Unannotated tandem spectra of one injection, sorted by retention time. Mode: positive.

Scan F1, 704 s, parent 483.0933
357.1473   1000
80.9484   139
442.3000   49
398.1738   46
353.2702   40

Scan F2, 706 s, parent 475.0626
357.1469   1000
80.9486   288
82.9453   223
303.3151   147
359.1473   84
205.0177   63

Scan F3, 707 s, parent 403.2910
74.0970   1000
80.9482   139
303.3263   121
82.9456   77
185.1596   76
58.0622   68
105.1207   61
167.1472   58

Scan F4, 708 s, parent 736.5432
74.0970   1000
57.0706   123
495.2646   102
439.2033   65
551.3277   61
383.1402   45
607.3913   31
327.0786   18
357.1480   17
663.4576   11
303.3460   11

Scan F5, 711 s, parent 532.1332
357.1472   1000
74.0971   188
358.1546   68
129.9883   63
62.9824   62
311.1903   52

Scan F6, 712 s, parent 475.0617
357.1471   1000
82.9455   264
80.9483   252
359.1427   79
74.0970   73
251.0458   70
398.1720   66

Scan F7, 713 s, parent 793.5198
335.1658   1000
74.0971   388
357.1474   157
376.1918   74
70.9782   40
466.1955   40
543.6870   38
87.0241   37
335.2080   23

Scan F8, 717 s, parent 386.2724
74.0971   1000
57.0706   164
303.3156   38
69.9654   32

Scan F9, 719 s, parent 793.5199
335.1648   1000
74.0971   465
357.1469   206
376.1906   97
303.3180   81
178.8552   51
660.8526   44
116.9100   42
117.0360   40

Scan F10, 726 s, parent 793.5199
335.1653   1000
74.0971   349
357.1464   145
376.1909   103
303.3405   64
57.0707   59
303.3040   40

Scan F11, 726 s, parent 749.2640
357.1470   1000
691.2994   184
156.1750   81
303.3187   63
398.1710   48
74.0971   44
130.0861   30
206.1380   29
136.1643   28

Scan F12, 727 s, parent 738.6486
738.6484   1000
457.3767   606
74.0970   101
82.0700   45
225.0971   26
679.0594   25
253.3025   24
621.5175   23
425.7372   22
198.8016   22
343.9810   22
131.1635   21

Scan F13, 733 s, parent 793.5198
335.1653   1000
74.0970   394
357.1481   198
376.1941   123
303.3146   79
129.9875   61
371.9729   51
80.1050   45

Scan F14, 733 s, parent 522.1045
357.1473   1000
219.1758   212
80.9485   182
129.9873   138
74.0973   81
133.1540   61
62.9824   60
398.1714   55

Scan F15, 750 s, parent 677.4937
74.0970   1000
357.1483   101
303.3184   49
57.0708   44
247.0652   28
371.7713   25

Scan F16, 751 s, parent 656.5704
656.5700   1000
375.2986   359
457.3764   306
74.0971   81

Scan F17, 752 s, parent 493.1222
357.1469   1000
217.0755   154
413.3232   152
74.0968   49
398.1704   41
303.3192   40
186.1830   25

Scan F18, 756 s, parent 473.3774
74.0970   1000
357.1481   236
80.9482   131
57.0705   99

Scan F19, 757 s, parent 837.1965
837.1956   1000
91.0578   297
371.1626   193
73.0473   186
167.0558   123
301.0586   107
303.3310   98
299.0616   84
241.0908   82
240.0950   82
302.0588   81
300.0605   79
287.0076   73
357.0684   70
239.0944   67
93.0542   63
64.9781   54
169.0525   53
223.1859   51
419.0356   50
224.9159   47
75.0436   45

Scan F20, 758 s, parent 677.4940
74.0971   1000
357.1448   111
363.9924   53
129.9876   53
95.1100   45
273.8935   45
107.9561   43

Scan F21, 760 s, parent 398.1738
357.1472   1000
217.9013   223
142.9382   111
398.1696   72
303.3252   65
216.8842   49
126.0982   48
304.6745   46
208.0401   43

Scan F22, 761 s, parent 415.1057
357.1468   1000
80.9484   288
82.9453   124
90.9770   62
159.0391   37
157.8020   36
154.0933   35

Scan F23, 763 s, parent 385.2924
385.2928   1000
216.9608   393
303.3359   115
174.0747   57

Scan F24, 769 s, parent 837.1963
837.1968   1000
371.1633   285
91.0581   260
217.7812   235
73.0475   110
357.0652   78
225.0432   78
169.0532   74
300.0639   65
301.0584   64
303.3310   63
227.0394   61
226.0437   58
356.0732   55
239.0941   54
439.1523   53
93.0195   51
287.0069   49
210.9760   48
360.0311   45
520.9109   44

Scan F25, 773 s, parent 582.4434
74.0971   1000
216.9192   375
303.3177   112
80.9484   74
404.7850   70
57.0706   69
244.0538   58
251.3146   55

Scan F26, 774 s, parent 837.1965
837.1954   1000
371.1631   364
91.0579   158
73.0474   115
301.0605   94
300.0654   84
358.0684   72
167.0554   72
241.0923   71
287.0089   71
239.0959   70
303.3315   67
114.0730   65
93.0543   63
104.9482   60
286.0121   59
80.9484   54
572.8139   54
64.9780   53
145.9856   49

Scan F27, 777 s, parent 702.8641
226.9518   1000
90.9771   721
158.9641   578
371.1634   281
303.3275   180
129.9879   139
362.9260   112
373.1642   76
80.9483   69
632.6993   65
74.0971   61
76.0879   59
107.1444   59

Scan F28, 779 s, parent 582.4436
74.0971   1000
216.8988   298
216.9254   149
303.3405   122
57.0706   64
73.0366   61
130.9650   55

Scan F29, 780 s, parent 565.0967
371.1624   1000
80.9483   107
303.3207   67
412.1889   64
429.1175   56

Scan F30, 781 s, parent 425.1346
357.1472   1000
217.2349   170
217.2600   102
303.3318   86
357.1003   70
90.9775   44
107.0298   43
416.7871   42
94.9096   38
201.9358   37

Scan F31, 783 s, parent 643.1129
371.1628   1000
439.1494   107
90.9773   76
412.1872   59
371.2164   50
158.9647   40
303.3380   30
227.7417   27
202.7643   27
290.3091   27

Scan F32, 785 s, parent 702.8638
226.9515   1000
90.9771   760
158.9637   600
371.1629   399
129.9874   159
281.7991   78
74.0970   71
362.9233   65
127.1402   60
171.1459   60
544.2289   54

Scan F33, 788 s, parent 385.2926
385.2935   1000
217.8439   233
303.3352   64

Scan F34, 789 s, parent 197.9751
62.9824   1000
129.9877   713
142.1595   448
85.9982   110
90.9772   95

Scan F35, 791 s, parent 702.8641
226.9516   1000
90.9772   737
158.9643   654
371.1630   347
129.9877   183
373.1613   89
89.0606   58
439.1541   51
195.1848   50
75.9044   46

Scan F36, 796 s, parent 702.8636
226.9516   1000
90.9772   676
158.9642   571
371.1622   404
129.9882   208
226.9757   84
294.9419   80
373.1609   69
439.1504   67
430.9150   52
362.9280   51
78.9973   49
224.1250   48
271.2552   43
80.9483   40

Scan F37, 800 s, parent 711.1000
371.1628   1000
439.1495   172
156.1745   100
90.9771   77
412.1862   44
563.9084   40
129.9864   39
54.9929   35
509.5484   35
395.6579   34
240.7686   32

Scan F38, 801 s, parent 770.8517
226.9515   1000
158.9643   651
90.9771   605
371.1642   370
129.9880   144
303.3132   94
265.9639   75
447.3552   64
401.7219   61
366.6593   61
605.2915   60
107.8979   57
84.8751   54

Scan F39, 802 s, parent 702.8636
226.9514   1000
90.9772   719
158.9643   534
371.1624   322
129.9878   197
303.3163   75
265.9613   66
362.9247   63
80.9486   51
89.0604   50
168.1757   45
175.9612   42
114.1481   41

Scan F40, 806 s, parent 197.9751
62.9824   1000
129.9879   628
142.1592   417
85.9983   110
90.9769   101
127.9777   47

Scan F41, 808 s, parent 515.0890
311.1262   1000
142.9386   229
90.9769   100
379.1105   80
352.1492   59
242.9268   51
498.2080   44
369.4351   41
58.9681   37
50.9998   37
102.8543   36

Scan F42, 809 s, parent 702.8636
90.9771   1000
226.9517   964
158.9642   738
216.9624   416
371.1630   334
129.9878   154
80.9485   114
303.3267   112
74.0971   83
507.8511   61
545.7988   58
501.2886   53
351.1891   53
499.1303   50
61.0340   48

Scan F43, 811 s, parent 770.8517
226.9517   1000
90.9772   591
158.9643   370
371.1598   327
362.9263   129
129.9873   100
288.6848   64
424.2981   58
335.8475   52

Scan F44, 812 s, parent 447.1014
311.1263   1000
142.9388   449
216.8505   135
90.9771   129
216.8772   95
352.1511   62
303.3221   43
311.0854   39
107.8782   31
433.2651   29
184.8898   29

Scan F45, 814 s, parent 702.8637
226.9516   1000
90.9771   611
158.9641   451
371.1628   234
217.9157   143
129.9876   116
217.8906   80
303.3317   63
80.9480   58
345.9885   45
382.2906   45
643.4742   40
201.0048   37

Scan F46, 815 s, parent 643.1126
371.1624   1000
90.9771   126
439.1487   117
371.2144   61
311.1272   61
412.1925   35
114.8514   32
319.8297   32
169.9027   31
318.6595   31
371.1190   27

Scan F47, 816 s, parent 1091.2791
1091.2764   1000
216.9233   118
371.1637   112
226.9517   73
90.9771   65
158.9643   53
204.8703   50
129.9880   48
372.1639   48
132.0810   43
240.0039   41

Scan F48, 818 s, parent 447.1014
311.1262   1000
142.9384   340
216.8165   190
216.8430   172
303.3228   121
90.9772   94
311.0864   60
106.9515   50
136.9956   47
58.0139   43
176.1042   42

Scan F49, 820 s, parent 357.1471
357.1476   1000
303.3411   126
303.3091   63

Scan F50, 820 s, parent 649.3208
649.3226   1000
529.3721   201
186.1492   113
154.1239   59
455.7283   43
146.8431   35
539.4116   35

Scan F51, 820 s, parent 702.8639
226.9518   1000
90.9771   733
158.9643   672
371.1622   312
129.9879   166
373.1586   87
362.9279   55
401.2769   54
431.1167   51
134.0940   51
237.9665   40

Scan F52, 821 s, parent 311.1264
142.9387   1000
311.1263   540
184.8900   24
148.9123   19
83.0590   19

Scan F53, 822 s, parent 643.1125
371.1628   1000
90.9771   114
439.1500   111
303.3414   75
412.1871   51
74.0971   50
371.2163   50
158.9644   32
129.9881   29
195.1747   28
355.7395   26
467.2050   25

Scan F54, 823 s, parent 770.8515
226.9514   1000
158.9642   588
90.9772   508
371.1628   334
218.9121   176
129.9872   147
362.9279   83
439.1492   72
265.9656   70
679.8712   53
201.1920   53

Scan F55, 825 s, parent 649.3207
649.3165   1000
529.3702   136
69.8922   45
107.1160   42
56.8966   38

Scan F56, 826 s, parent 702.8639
226.9517   1000
90.9773   673
158.9642   628
371.1622   313
129.9880   141
217.8964   120
362.9261   57
217.9221   50
355.1517   47
255.9343   45
303.3185   43
130.8974   38
103.9094   30

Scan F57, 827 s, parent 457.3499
74.0972   1000
218.0187   536
218.0447   236
200.0894   161
296.0329   148
256.8617   134
340.1920   133
104.9266   128

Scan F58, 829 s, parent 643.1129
371.1625   1000
439.1516   111
90.9776   109
74.0972   64
412.1934   50
64.9782   32
80.9488   31
226.9497   29
367.3483   28
97.9118   27
149.9818   26

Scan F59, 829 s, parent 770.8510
226.9514   1000
90.9771   699
158.9642   650
371.1639   353
129.9877   124
362.9247   113
265.9605   77
80.9484   68
97.8530   65
483.9655   58
498.7953   57
304.9727   52
646.5518   51

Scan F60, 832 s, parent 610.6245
282.2790   1000
281.2944   251
299.3054   228
74.0970   203
537.5345   58
139.8157   34
385.1846   32
148.9094   32
522.2404   31
356.9112   30
91.0582   28

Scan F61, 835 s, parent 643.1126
371.1634   1000
439.1511   109
90.9773   102
371.1119   62
412.1888   57
303.3131   44
303.3476   42
166.8193   37
356.3885   36
277.0674   36
183.8291   30
371.2145   29
50.9657   27
96.0067   26

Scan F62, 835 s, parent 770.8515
226.9514   1000
158.9643   620
90.9770   558
371.1631   370
217.1462   331
129.9876   136
303.3302   106
362.9255   105
80.9481   64
371.0102   49
306.6709   47
162.9445   46
56.8893   45
344.8124   45

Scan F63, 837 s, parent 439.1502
371.1628   1000
98.9195   226
90.9773   125
216.8307   84
412.1882   45
106.9509   35
158.9642   31
234.8944   24
303.3312   22
82.9453   21
174.9391   15
272.8928   12
134.9376   12
96.9222   12
308.7116   11
89.9081   11

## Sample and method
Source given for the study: environmental samples
Acquired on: Q Exactive HF
Preparation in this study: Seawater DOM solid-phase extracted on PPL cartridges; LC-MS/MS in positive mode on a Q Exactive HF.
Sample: method: LC-MS/MS positive mode, Q Exactive HF; extract: PPL solid-phase extraction; setting: incubation experiment E3; material: seawater dissolved organic matter
Dataset: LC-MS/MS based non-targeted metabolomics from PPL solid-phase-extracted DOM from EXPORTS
